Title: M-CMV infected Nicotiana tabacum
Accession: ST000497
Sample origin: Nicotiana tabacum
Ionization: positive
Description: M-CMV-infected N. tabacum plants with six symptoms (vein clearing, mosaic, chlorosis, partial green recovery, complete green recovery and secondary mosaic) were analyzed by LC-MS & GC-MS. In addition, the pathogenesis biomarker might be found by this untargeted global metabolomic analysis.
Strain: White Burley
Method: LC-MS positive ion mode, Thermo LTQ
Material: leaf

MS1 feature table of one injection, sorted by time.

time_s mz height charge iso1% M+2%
246 308.2 2.4e4 - - -
246 392.2 1.7e4 - - -
246 404.4 1.4e4 - - -
246 313.3 1.0e4 - - -
246 374.4 1.5e4 - - -
246 610.3 1.1e4 - - -
246 837.7 1.3e4 - - -
246 485.4 1.2e4 - - -
246 430.4 1.0e4 - - -
246 243.2 1.0e4 - - -
247 244.1 5.1e4 1 24 -
247 838.9 1.7e4 - - -
247 269.2 1.3e4 - - -
247 354.3 1.0e4 - - -
247 843.4 3.5e4 1 61 -
247 249.2 3.0e4 - - -
247 268.2 2.2e4 - - -
247 242.2 1.6e4 - - -
248 292.2 1.5e4 - - -
248 101.0 1.5e4 - - -
248 298.3 1.5e4 - - -
248 92.1 1.4e4 - - -
248 528.2 1.3e4 - - -
248 191.1 3.2e4 - - -
248 445.3 1.5e4 - - -
249 264.2 1.0e4 - - -
249 251.2 1.5e4 - - -
250 593.1 4.1e4 - - -
250 520.0 2.5e4 - - -
250 553.4 2.3e4 - - -
250 554.4 1.5e4 - - -
250 532.3 1.1e4 - - -
250 526.5 1.1e4 - - -
251 216.1 3.5e4 - - -
251 752.1 2.1e4 1 53 -
251 299.3 2.0e4 - - -
251 525.5 1.9e4 - - -
251 389.3 1.8e4 - - -
251 757.8 1.6e4 - - -
251 411.4 1.2e4 - - -
